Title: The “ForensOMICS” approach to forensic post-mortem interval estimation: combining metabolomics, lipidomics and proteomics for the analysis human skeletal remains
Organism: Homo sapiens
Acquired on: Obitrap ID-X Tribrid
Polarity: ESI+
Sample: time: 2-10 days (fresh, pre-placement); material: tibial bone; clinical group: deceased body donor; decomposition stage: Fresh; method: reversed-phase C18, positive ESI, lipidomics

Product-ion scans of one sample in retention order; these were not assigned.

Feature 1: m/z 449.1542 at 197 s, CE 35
74.0547 [6]
78.0041 [6]
88.9503 [5]
91.0695 [6]
156.1088 [6]
160.1616 [7]
186.0588 [8]
308.7518 [7]
314.7361 [7]
319.1951 [48]
319.3109 [6]
337.2058 [89]
347.9627 [7]
360.2208 [11]
391.1471 [8]
399.1252 [7]
449.1538 [100]

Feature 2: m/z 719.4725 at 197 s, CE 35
89.0603 [23]
93.8829 [15]
145.0276 [16]
150.1924 [15]
184.0748 [100]
185.0778 [16]
211.0958 [21]
531.3679 [30]
532.3740 [62]
617.6641 [14]

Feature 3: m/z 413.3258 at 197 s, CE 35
413.2585 [1]
413.2896 [10]
413.3247 [100]
413.3878 [1]

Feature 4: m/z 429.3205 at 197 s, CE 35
70.0651 [100]
100.8991 [9]
106.1151 [8]
117.8495 [8]
170.1532 [9]
184.0158 [8]
272.9674 [8]
322.0922 [8]
332.1523 [8]
374.8233 [10]

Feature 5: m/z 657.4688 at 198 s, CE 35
89.0597 [32]
95.0915 [10]
102.0052 [9]
133.0863 [20]
196.1814 [10]
297.6858 [10]
446.0125 [11]
640.5104 [15]
657.4726 [100]

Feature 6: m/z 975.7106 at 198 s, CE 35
133.0482 [30]
133.0851 [33]
177.1196 [31]
180.0280 [30]
189.0678 [30]
252.2271 [31]
254.1822 [30]
270.8777 [35]
278.9846 [34]
314.1155 [34]
351.7740 [33]
834.6011 [39]
975.7134 [100]

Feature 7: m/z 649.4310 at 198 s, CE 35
89.0595 [89]
127.9289 [82]
188.0950 [100]
339.2852 [87]
387.8549 [93]
400.9137 [100]

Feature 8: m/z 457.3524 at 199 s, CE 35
85.0285 [11]
151.1309 [3]
275.1111 [5]
289.0995 [16]
345.1627 [19]
401.2254 [42]
457.3518 [100]

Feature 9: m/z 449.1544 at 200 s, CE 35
121.8716 [10]
180.1296 [9]
319.1949 [55]
337.2060 [29]
374.2776 [9]
449.1538 [100]

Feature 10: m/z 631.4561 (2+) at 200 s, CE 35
113.4013 [5]
113.8643 [5]
120.2172 [5]
147.3233 [5]
147.3430 [10]
147.3522 [13]
147.3621 [25]
147.3723 [14]
147.3820 [9]
156.2979 [7]
157.0900 [5]
172.9308 [6]
173.4566 [36]
173.4661 [19]
181.3792 [7]
190.3797 [6]
198.4193 [7]
217.5624 [6]
221.1149 [15]
221.2244 [7]
249.1102 [7]
261.4529 [7]
268.5148 [7]
272.1961 [7]
331.1908 [9]
354.9617 [7]
507.3211 [8]
554.3734 [9]
600.1647 [7]
610.7750 [9]
627.8167 [8]
631.4556 [100]
1025.5121 [9]

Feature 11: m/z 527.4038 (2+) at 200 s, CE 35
111.1165 [5]
117.0912 [5]
119.4784 [4]
133.0860 [100]
133.2248 [5]
136.4203 [5]
163.6233 [6]
170.0816 [5]
173.4601 [83]
177.1124 [39]
195.0156 [5]
199.1260 [11]
214.6467 [5]
221.1385 [22]
221.6409 [13]
264.3822 [7]
265.1498 [6]
265.1649 [10]
282.8638 [6]
284.6966 [7]
302.6679 [7]
327.2022 [8]
384.2368 [27]
384.7390 [11]
444.3484 [6]
448.2912 [6]
467.9985 [7]
501.3046 [6]
519.3911 [10]
547.3325 [10]
564.3557 [7]
591.3631 [10]
929.8927 [6]
961.2156 [7]
966.1301 [8]

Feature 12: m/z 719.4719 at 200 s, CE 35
89.0603 [32]
94.9476 [28]
100.1128 [28]
178.0124 [33]
184.0665 [35]
184.0750 [100]
211.0955 [37]
248.7206 [31]
252.9556 [28]
509.0328 [32]
529.1006 [31]
532.3729 [46]

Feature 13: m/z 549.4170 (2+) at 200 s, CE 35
107.2168 [5]
112.0003 [4]
114.1031 [5]
117.0911 [14]
119.5581 [5]
133.0860 [100]
135.1017 [7]
138.6524 [6]
141.6198 [5]
141.9860 [5]
142.0693 [6]
142.3633 [6]
166.7840 [7]
171.9825 [6]
173.4609 [90]
177.1124 [38]
185.5371 [6]
198.6421 [8]
199.1254 [18]
221.1381 [14]
224.1042 [7]
232.5200 [7]
236.3044 [7]
297.3175 [7]
341.3439 [8]
406.2496 [19]
526.8681 [8]
538.9654 [7]
541.4034 [7]
573.3510 [9]
608.5452 [8]
635.3843 [10]
679.4131 [9]
696.4389 [11]
1056.7607 [9]

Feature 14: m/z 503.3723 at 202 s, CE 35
229.1440 [1]
266.0639 [1]
314.2776 [1]
468.3779 [2]
468.9084 [1]
485.3617 [12]
503.3723 [100]

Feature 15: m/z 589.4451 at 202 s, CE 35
153.0928 [3]
182.1263 [3]
259.9617 [3]
317.2092 [4]
335.2195 [13]
361.8002 [3]
406.1561 [3]
579.3384 [3]
589.4393 [100]

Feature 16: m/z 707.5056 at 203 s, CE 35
96.0728 [2]
100.9570 [1]
111.9517 [2]
127.8284 [2]
185.1603 [2]
322.7361 [2]
550.7543 [2]
619.4192 [9]
707.4959 [100]

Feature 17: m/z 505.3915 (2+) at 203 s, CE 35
102.0675 [9]
117.0910 [7]
124.0807 [6]
131.0701 [4]
133.0860 [100]
134.0896 [5]
155.0991 [5]
173.4551 [12]
173.4648 [17]
175.0965 [6]
177.1122 [43]
199.1253 [16]
221.1389 [28]
221.6405 [6]
229.6527 [4]
243.1519 [9]
265.1649 [7]
283.1754 [6]
309.1916 [7]
341.3434 [8]
353.2178 [6]
362.2231 [27]
362.7249 [11]
370.7360 [6]
459.2817 [5]
503.3080 [15]
547.3342 [13]
548.3391 [5]
591.3596 [13]
608.3873 [7]
635.3851 [10]
652.4120 [8]
679.4141 [7]
772.6176 [6]
816.6362 [5]
860.6664 [6]

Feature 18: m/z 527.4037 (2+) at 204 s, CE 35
101.0001 [9]
102.8349 [11]
103.8154 [9]
104.2685 [11]
104.5598 [9]
117.0913 [17]
122.5790 [15]
131.4630 [15]
133.0860 [100]
133.1688 [12]
160.7561 [14]
173.4560 [94]
173.4657 [78]
177.1126 [73]
178.5177 [16]
182.0386 [19]
199.1255 [17]
210.0769 [16]
221.1393 [20]
224.0594 [18]
262.6354 [20]
265.2759 [19]
269.8731 [17]
288.3474 [19]
294.1147 [17]
384.2374 [32]
447.4334 [21]
503.3052 [31]
510.4088 [36]
564.3599 [21]
631.1744 [19]

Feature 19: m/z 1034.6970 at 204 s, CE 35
117.9684 [12]
128.8803 [13]
134.8843 [13]
164.0581 [15]
196.0994 [15]
255.8246 [16]
259.1703 [31]
513.2634 [17]
695.7557 [18]
765.1945 [19]
896.3999 [19]
926.1126 [19]
1034.6937 [100]

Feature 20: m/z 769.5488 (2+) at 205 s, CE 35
133.0859 [100]
144.9611 [9]
147.3273 [8]
147.3365 [12]
147.3471 [12]
147.3562 [37]
147.3656 [21]
147.3759 [14]
147.3859 [8]
147.4036 [10]
148.9275 [11]
158.3927 [10]
169.5155 [11]
173.4573 [66]
173.4665 [20]
177.1123 [49]
199.1249 [10]
221.1386 [24]
267.2194 [13]
281.3130 [10]
338.5071 [11]
341.3417 [21]
364.7608 [12]
417.4517 [13]
467.2601 [11]
488.1524 [13]
672.7601 [12]
769.5479 [38]
943.7138 [12]
1032.3607 [13]
1048.6609 [15]
1055.9110 [11]
1088.9591 [16]
1351.3958 [13]

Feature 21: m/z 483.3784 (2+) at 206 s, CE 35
97.1014 [4]
102.0676 [8]
117.0909 [4]
131.0706 [6]
133.0860 [100]
134.0892 [6]
155.0991 [8]
173.4568 [20]
173.4662 [9]
175.0964 [5]
177.1123 [52]
178.1153 [5]
199.1253 [17]
221.1387 [25]
239.1494 [4]
243.1507 [5]
265.1649 [7]
283.1758 [23]
284.1790 [9]
309.1900 [5]
340.2102 [28]
340.7122 [6]
415.2549 [8]
459.2818 [15]
460.2830 [4]
466.3828 [25]
503.3075 [15]
504.3111 [6]
547.3338 [13]
548.3342 [5]
564.3619 [6]
591.3604 [12]
608.3838 [5]
635.3879 [6]
772.6139 [4]
949.7217 [5]

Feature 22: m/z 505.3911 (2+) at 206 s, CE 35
99.7515 [9]
103.0586 [10]
107.7047 [12]
109.3083 [11]
110.3550 [12]
111.2561 [10]
111.8589 [12]
116.6354 [10]
125.7186 [11]
128.8358 [11]
133.0860 [100]
137.1244 [13]
173.4565 [84]
173.4659 [52]
177.1122 [65]
179.0774 [15]
198.6824 [16]
199.1256 [28]
202.0645 [15]
202.9611 [14]
227.8634 [14]
229.5434 [14]
335.1960 [17]
362.2234 [54]
389.3903 [17]
397.2437 [17]
415.2538 [17]
451.9797 [19]
476.2726 [19]
503.7186 [20]
536.3287 [18]
589.7938 [17]
591.3632 [21]
598.6249 [20]
805.6264 [19]

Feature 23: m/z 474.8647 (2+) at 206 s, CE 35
99.7467 [8]
105.0403 [12]
122.7969 [10]
130.2931 [11]
133.0861 [16]
147.3356 [12]
147.3442 [17]
147.3538 [49]
147.3646 [31]
147.3742 [22]
147.3931 [13]
173.4621 [100]
210.5448 [13]
305.6275 [14]
310.7839 [14]
647.9647 [20]
740.8619 [18]

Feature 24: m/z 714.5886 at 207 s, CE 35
114.1261 [23]
161.0960 [23]
205.1632 [22]
227.1295 [51]
229.1443 [39]
254.7867 [23]
332.2144 [22]
339.2924 [100]
347.9167 [21]
493.3945 [63]
533.4252 [71]
615.5013 [35]

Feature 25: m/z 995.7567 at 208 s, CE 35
110.0972 [53]
115.0256 [71]
231.0893 [80]
243.8692 [79]
353.2172 [100]
414.2426 [92]
470.0812 [95]
547.3807 [92]
750.6666 [92]

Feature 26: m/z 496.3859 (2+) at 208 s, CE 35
103.0389 [22]
103.0421 [4]
117.0911 [4]
131.0703 [6]
133.0859 [40]
145.1718 [4]
147.3279 [5]
147.3376 [5]
147.3474 [7]
147.3567 [17]
147.3674 [9]
147.3761 [6]
147.3957 [5]
163.7640 [4]
173.4572 [25]
173.4663 [9]
177.1125 [18]
189.4593 [4]
191.0909 [7]
195.1225 [8]
202.5587 [5]
209.2583 [4]
227.2007 [9]
241.2165 [42]
261.6848 [5]
279.1447 [8]
283.1755 [100]
284.1787 [9]
297.1548 [21]
393.1917 [5]
408.0357 [5]
451.3623 [10]
479.3585 [35]
479.3958 [27]
496.3846 [13]
723.8907 [6]

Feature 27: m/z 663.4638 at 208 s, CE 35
89.0597 [100]
120.0109 [28]
133.0861 [65]
177.1127 [47]
197.8194 [30]
497.2608 [30]
555.4401 [27]

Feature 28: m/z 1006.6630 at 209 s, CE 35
107.0492 [45]
110.9262 [39]
115.9157 [43]
119.9706 [41]
119.9853 [40]
149.9167 [54]
163.1116 [83]
201.1833 [58]
219.1747 [86]
249.1701 [60]
251.8002 [54]
321.1333 [83]
573.1307 [69]
653.2592 [100]
832.1226 [58]
968.3832 [82]

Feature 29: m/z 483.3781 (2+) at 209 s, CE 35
102.0675 [6]
117.0911 [5]
124.0808 [6]
131.0705 [4]
133.0860 [100]
134.0894 [8]
155.0990 [5]
173.4513 [5]
173.4579 [28]
173.4659 [7]
173.4719 [6]
177.1123 [39]
199.1255 [12]
221.1387 [21]
239.1497 [6]
243.1521 [5]
283.1758 [19]
284.1795 [9]
297.1548 [5]
309.1913 [5]
340.2103 [17]
340.7112 [8]
353.2186 [5]
415.2570 [7]
459.2817 [12]
466.3509 [5]
466.3841 [21]
503.3083 [10]
504.3119 [5]
547.3347 [13]
591.3593 [9]
608.3838 [4]
677.2252 [4]
679.4067 [5]
696.4392 [6]
817.6479 [4]

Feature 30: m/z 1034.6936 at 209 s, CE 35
111.1444 [52]
119.9818 [58]
423.0339 [100]
439.8909 [75]
922.1632 [89]
980.3875 [99]

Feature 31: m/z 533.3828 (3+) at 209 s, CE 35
133.0857 [3]
138.3955 [1]
142.3386 [1]
143.9639 [1]
154.0568 [1]
173.4554 [10]
173.4651 [11]
175.3624 [1]
177.1124 [1]
195.0995 [2]
202.5749 [1]
207.4132 [1]
208.5323 [1]
212.8337 [1]
260.3360 [1]
265.0259 [1]
278.2195 [2]
291.3535 [1]
314.3368 [1]
316.8986 [1]
331.7036 [1]
373.6574 [1]
516.3608 [3]
520.5475 [1]
533.3827 [100]
648.1889 [1]
657.5449 [1]
702.6203 [1]
1018.6097 [1]
1128.5020 [1]
1454.5605 [1]

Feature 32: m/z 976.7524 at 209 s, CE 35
98.0107 [9]
133.0856 [15]
141.8396 [18]
152.9057 [15]
236.2455 [17]
390.1306 [23]
538.0538 [25]
913.6978 [22]
976.7444 [100]

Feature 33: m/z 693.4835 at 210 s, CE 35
91.1071 [9]
160.0546 [10]
206.8730 [9]
303.9574 [9]
378.2408 [9]
504.3541 [9]
566.5110 [11]
693.4733 [100]

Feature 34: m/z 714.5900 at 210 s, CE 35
133.0866 [54]
247.2861 [41]
265.8564 [46]
283.2652 [66]
295.9160 [49]
339.2919 [72]
480.5212 [53]
493.3917 [100]
533.4221 [65]
620.6348 [52]

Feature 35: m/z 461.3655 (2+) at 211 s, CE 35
97.1010 [9]
102.0676 [10]
117.0911 [7]
128.1438 [7]
130.8078 [8]
133.0860 [100]
134.0894 [9]
147.3147 [8]
147.3343 [9]
147.3446 [10]
147.3528 [25]
147.3643 [17]
147.3735 [12]
147.3825 [8]
148.0771 [8]
148.1174 [8]
163.7879 [7]
173.4599 [67]
177.1124 [45]
189.0267 [9]
221.1384 [26]
296.0138 [10]
318.1965 [34]
318.6995 [16]
381.5254 [10]
415.2546 [15]
459.2831 [15]
503.3072 [20]
511.6611 [9]
530.3175 [9]
547.3330 [16]
590.8655 [9]
607.6075 [11]
662.8810 [11]
727.7538 [9]
859.4113 [11]

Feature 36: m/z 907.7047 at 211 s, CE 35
111.1166 [27]
117.9478 [26]
131.0036 [31]
133.0860 [44]
149.9029 [51]
220.1740 [40]
231.2232 [38]
240.8177 [35]
337.2549 [46]
375.2940 [40]
619.4138 [47]
623.8692 [47]
845.9205 [47]
907.7083 [100]

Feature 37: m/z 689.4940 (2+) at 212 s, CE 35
173.4621 [32]
200.6112 [2]
205.1933 [3]
223.3035 [2]
304.0229 [3]
396.9211 [3]
488.1548 [3]
530.8379 [3]
534.3477 [3]
620.9636 [3]
691.5139 [100]

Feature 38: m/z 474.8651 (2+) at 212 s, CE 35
102.8634 [8]
108.6544 [8]
113.7173 [8]
117.9088 [8]
123.8295 [10]
128.5201 [10]
133.0860 [13]
137.3629 [11]
147.3372 [16]
147.3456 [26]
147.3549 [44]
147.3651 [26]
147.3756 [17]
147.3857 [17]
147.7586 [11]
150.2757 [10]
151.7807 [14]
153.3805 [11]
173.4596 [100]
206.7678 [13]
207.7371 [12]
220.1789 [12]
270.1824 [13]
388.4192 [14]
399.5880 [14]
401.2087 [14]
534.6451 [14]

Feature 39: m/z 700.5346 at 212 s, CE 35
89.0603 [100]
102.9308 [18]
133.0869 [67]
140.1625 [18]
177.1133 [33]
183.8877 [19]
200.8620 [16]
219.0516 [17]
242.2045 [21]
301.9160 [18]
585.9605 [18]
652.6179 [19]
680.6354 [21]

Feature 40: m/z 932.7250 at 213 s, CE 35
105.0538 [9]
127.9850 [11]
133.0860 [21]
134.8855 [11]
168.9222 [16]
257.3008 [15]
296.1886 [15]
406.8744 [17]
569.0361 [16]
586.5006 [17]
717.2841 [16]
730.0903 [17]
837.0923 [19]
932.7211 [100]
